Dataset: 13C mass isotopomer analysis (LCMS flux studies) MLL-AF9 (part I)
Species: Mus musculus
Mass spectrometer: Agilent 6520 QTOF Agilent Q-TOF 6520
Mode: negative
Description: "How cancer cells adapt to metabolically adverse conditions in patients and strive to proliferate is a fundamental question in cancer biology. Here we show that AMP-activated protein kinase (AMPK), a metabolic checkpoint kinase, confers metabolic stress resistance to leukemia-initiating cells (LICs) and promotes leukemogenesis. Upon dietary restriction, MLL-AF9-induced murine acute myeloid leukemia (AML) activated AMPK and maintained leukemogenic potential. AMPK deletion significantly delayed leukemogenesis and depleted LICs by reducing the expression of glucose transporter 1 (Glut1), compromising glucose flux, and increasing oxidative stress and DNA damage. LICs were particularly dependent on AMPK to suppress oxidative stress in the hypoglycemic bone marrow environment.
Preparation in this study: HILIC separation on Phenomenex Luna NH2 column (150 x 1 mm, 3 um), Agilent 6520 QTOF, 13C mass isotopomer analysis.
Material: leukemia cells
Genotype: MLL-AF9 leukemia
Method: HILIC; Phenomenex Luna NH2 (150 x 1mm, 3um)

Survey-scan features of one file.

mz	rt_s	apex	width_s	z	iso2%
812.544	1735	3.3e4	36	1	18
907.262	1736	1.9e4	29	1	72
445.234	1736	6.4e3	54	1	19
714.507	1737	2.3e4	78	-	-
710.228	1737	1.1e4	30	-	-
711.225	1738	1.3e4	28	-	-
709.226	1740	2.0e4	27	-	-
465.135	1741	7.3e3	25	-	-
712.226	1742	6.3e3	28	-	-
393.276	1743	1.3e4	20	1	36
577.497	1745	1.2e4	141	-	-
854.277	1745	6.4e3	27	1	29
674.483	1747	9.1e3	147	-	-
715.510	1748	1.0e4	75	-	-
853.275	1748	9.5e3	28	-	-
740.522	1749	1.5e4	117	1	-
617.417	1753	7.4e3	66	1	-
574.496	1755	8.7e4	139	1	-
967.229	1757	1.8e4	44	1	83
675.491	1757	1.0e4	146	-	-
576.495	1758	3.4e4	140	-	-
913.580	1759	1.6e4	32	1	-
768.531	1762	1.0e4	170	-	-
465.125	1762	6.5e3	15	-	-
837.549	1770	5.6e4	38	1	21
389.307	1783	1.9e4	67	1	-
863.566	1785	3.1e5	41	1	14
866.574	1790	1.0e4	44	-	-
793.307	1792	8.5e3	35	-	-
829.284	1793	5.0e4	48	1	66
889.581	1809	3.6e4	50	1	-
891.588	1816	6.5e3	52	-	-
796.546	1818	1.9e4	183	-	-
788.544	1822	9.7e4	63	-	-
789.548	1830	4.6e4	63	1	-
797.548	1830	8.0e3	187	-	-
889.251	1836	7.8e3	72	-	-
795.550	1842	2.1e4	187	-	-
819.594	1843	7.1e3	190	-	-
794.547	1847	4.3e4	190	-	-
